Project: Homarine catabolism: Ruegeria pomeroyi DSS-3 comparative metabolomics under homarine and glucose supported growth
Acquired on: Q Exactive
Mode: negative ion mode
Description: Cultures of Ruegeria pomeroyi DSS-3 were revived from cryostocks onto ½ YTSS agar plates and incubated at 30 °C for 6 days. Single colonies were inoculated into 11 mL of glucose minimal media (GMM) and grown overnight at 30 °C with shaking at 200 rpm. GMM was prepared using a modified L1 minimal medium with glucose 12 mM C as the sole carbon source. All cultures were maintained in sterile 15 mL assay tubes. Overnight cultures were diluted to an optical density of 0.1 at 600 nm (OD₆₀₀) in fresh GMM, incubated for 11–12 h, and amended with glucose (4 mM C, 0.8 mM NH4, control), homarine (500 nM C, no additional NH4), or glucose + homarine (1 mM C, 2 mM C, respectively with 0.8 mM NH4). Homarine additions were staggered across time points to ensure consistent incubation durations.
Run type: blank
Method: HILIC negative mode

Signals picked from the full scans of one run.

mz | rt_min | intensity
96.984 | 19.96 | 4.4e4
149.054 | 19.96 | 4.4e4
176.057 | 19.96 | 4.2e4
115.029 | 19.96 | 4.0e4
165.041 | 19.97 | 4.5e4
228.070 | 19.97 | 3.7e4
213.089 | 19.99 | 5.1e4
232.084 | 19.99 | 3.6e4
61.016 | 20.00 | 7.8e4
61.009 | 20.00 | 6.4e4
107.037 | 20.00 | 4.8e4
248.973 | 20.00 | 4.7e4
118.941 | 20.00 | 3.7e4
105.935 | 20.00 | 3.5e4
61.026 | 20.02 | 4.9e4
218.068 | 20.02 | 3.8e4
215.068 | 20.02 | 3.6e4
214.080 | 20.04 | 1.1e5
226.073 | 20.04 | 4.4e4
164.065 | 20.04 | 4.0e4
246.930 | 20.04 | 4.0e4
210.059 | 20.05 | 1.1e5
116.958 | 20.05 | 4.2e4
128.009 | 20.05 | 3.9e4
61.036 | 20.07 | 1.0e5
235.121 | 20.07 | 3.7e4
237.124 | 20.08 | 4.5e4
100.945 | 20.08 | 3.8e4
120.971 | 20.08 | 3.4e4
196.062 | 20.10 | 5.2e4
159.030 | 20.10 | 4.6e4
199.073 | 20.10 | 4.3e4
61.037 | 20.10 | 4.1e4
203.057 | 20.11 | 5.3e4
94.040 | 20.11 | 4.6e4
280.905 | 20.11 | 4.4e4
246.099 | 20.11 | 4.1e4
188.954 | 20.11 | 4.0e4
115.002 | 20.11 | 3.7e4
176.082 | 20.15 | 4.8e4
126.018 | 20.15 | 4.6e4
153.030 | 20.15 | 3.4e4
85.003 | 20.15 | 3.4e4
133.040 | 20.16 | 1.4e5
112.003 | 20.16 | 4.9e4
199.062 | 20.16 | 4.9e4
147.055 | 20.16 | 4.4e4
149.035 | 20.16 | 4.4e4
123.030 | 20.16 | 4.3e4
115.029 | 20.16 | 4.2e4
188.093 | 20.16 | 4.2e4
185.046 | 20.16 | 3.5e4
172.051 | 20.16 | 3.5e4
190.062 | 20.16 | 3.3e4
147.067 | 20.18 | 2.2e5
228.089 | 20.18 | 7.5e4
148.062 | 20.18 | 4.3e4
157.011 | 20.18 | 4.2e4
71.013 | 20.18 | 3.9e4
82.040 | 20.19 | 3.2e5
110.035 | 20.19 | 2.9e5
107.043 | 20.19 | 2.8e5
133.051 | 20.19 | 2.7e5
149.046 | 20.19 | 2.1e5
76.987 | 20.19 | 1.7e5
61.017 | 20.19 | 1.2e5
94.003 | 20.19 | 1.2e5
123.019 | 20.19 | 1.2e5
120.019 | 20.19 | 8.7e4
204.089 | 20.19 | 7.5e4
156.056 | 20.19 | 6.9e4
149.054 | 20.19 | 6.8e4
182.056 | 20.19 | 5.3e4
158.071 | 20.19 | 5.0e4
213.088 | 20.19 | 4.5e4
168.077 | 20.19 | 4.5e4
244.084 | 20.19 | 4.2e4
163.050 | 20.19 | 3.3e4
143.035 | 20.19 | 3.3e4
230.068 | 20.19 | 3.2e4
214.081 | 20.21 | 1.2e5
139.062 | 20.21 | 3.8e4
84.044 | 20.21 | 3.6e4
172.070 | 20.21 | 3.6e4
284.268 | 20.23 | 4.6e4
235.121 | 20.24 | 3.2e4
61.009 | 20.27 | 7.5e4
117.045 | 20.27 | 5.0e4
137.054 | 20.27 | 4.5e4
118.941 | 20.27 | 4.3e4
61.002 | 20.29 | 8.0e4
214.933 | 20.29 | 4.0e4
105.935 | 20.29 | 3.7e4
104.024 | 20.30 | 7.9e4
95.060 | 20.30 | 5.3e4
226.807 | 20.30 | 4.8e4
123.038 | 20.30 | 4.5e4
157.086 | 20.30 | 3.5e4
120.056 | 20.32 | 3.2e5
97.003 | 20.32 | 6.1e4
180.077 | 20.32 | 5.4e4
218.068 | 20.32 | 4.3e4
207.088 | 20.32 | 4.0e4
135.038 | 20.32 | 3.6e4
237.089 | 20.32 | 3.2e4
229.084 | 20.34 | 4.0e4
144.974 | 20.34 | 3.2e4
276.931 | 20.35 | 4.1e4
61.027 | 20.37 | 5.0e4
164.065 | 20.37 | 3.4e4
172.051 | 20.38 | 3.6e4
214.081 | 20.40 | 8.7e4
61.026 | 20.40 | 5.3e4
61.005 | 20.40 | 5.2e4
219.088 | 20.40 | 4.7e4
123.940 | 20.40 | 3.5e4
120.971 | 20.40 | 3.3e4
94.003 | 20.42 | 1.3e5
132.019 | 20.42 | 5.5e4
112.050 | 20.42 | 4.6e4
123.030 | 20.42 | 4.5e4
201.089 | 20.42 | 3.9e4
94.992 | 20.43 | 1.7e5
217.073 | 20.45 | 4.7e4
61.001 | 20.48 | 1.9e5
149.054 | 20.48 | 5.6e4
107.037 | 20.48 | 5.5e4
172.976 | 20.48 | 4.6e4
165.018 | 20.48 | 3.5e4
171.138 | 20.53 | 5.7e4
144.974 | 20.53 | 3.2e4
94.040 | 20.54 | 5.0e4
199.073 | 20.54 | 3.7e4
135.030 | 20.57 | 7.2e4
132.019 | 20.57 | 6.3e4
135.038 | 20.57 | 3.9e4
181.072 | 20.57 | 3.4e4
147.055 | 20.59 | 4.7e4
165.041 | 20.59 | 4.4e4
241.084 | 20.59 | 4.3e4
176.082 | 20.59 | 3.7e4
138.092 | 20.60 | 6.5e4
129.055 | 20.60 | 4.8e4
147.019 | 20.60 | 4.0e4
196.062 | 20.62 | 5.4e4
139.014 | 20.62 | 3.8e4
61.007 | 20.62 | 3.7e4
182.056 | 20.62 | 3.3e4
61.002 | 20.64 | 8.7e4
215.068 | 20.64 | 3.9e4
207.088 | 20.64 | 3.5e4
102.018 | 20.64 | 3.5e4
116.958 | 20.64 | 3.4e4
61.009 | 20.65 | 6.7e4
283.637 | 20.65 | 4.0e4
134.960 | 20.65 | 3.3e4
205.094 | 20.67 | 5.2e4
192.077 | 20.67 | 3.3e4
210.059 | 20.68 | 1.1e5
213.089 | 20.68 | 5.6e4
126.018 | 20.68 | 4.6e4
115.050 | 20.68 | 3.8e4
169.051 | 20.68 | 3.8e4
130.040 | 20.70 | 3.0e5
90.008 | 20.70 | 2.2e5
84.019 | 20.70 | 1.3e5
158.046 | 20.70 | 7.7e4
210.078 | 20.70 | 7.6e4
165.041 | 20.70 | 5.9e4
177.041 | 20.70 | 5.9e4
218.068 | 20.70 | 5.7e4
176.057 | 20.70 | 5.3e4
115.029 | 20.70 | 4.9e4
149.035 | 20.70 | 4.9e4
155.045 | 20.70 | 4.6e4
168.077 | 20.70 | 4.6e4
93.045 | 20.70 | 4.6e4
158.071 | 20.70 | 4.3e4
127.014 | 20.70 | 4.3e4
243.100 | 20.70 | 4.1e4
228.070 | 20.70 | 4.0e4
199.062 | 20.71 | 4.9e4
117.045 | 20.71 | 4.7e4
164.057 | 20.71 | 3.4e4
211.073 | 20.73 | 3.8e4
248.973 | 20.75 | 4.5e4
229.084 | 20.75 | 3.6e4
144.974 | 20.76 | 4.6e4
61.016 | 20.78 | 8.9e4
61.036 | 20.79 | 7.0e4
61.001 | 20.81 | 1.9e5
180.077 | 20.81 | 5.6e4
147.055 | 20.81 | 4.9e4
157.011 | 20.82 | 5.4e4
226.802 | 20.84 | 4.1e4
95.060 | 20.86 | 4.4e4
115.006 | 20.86 | 4.2e4
102.987 | 20.87 | 3.7e4
174.954 | 20.87 | 3.4e4
61.115 | 20.89 | 1.7e5
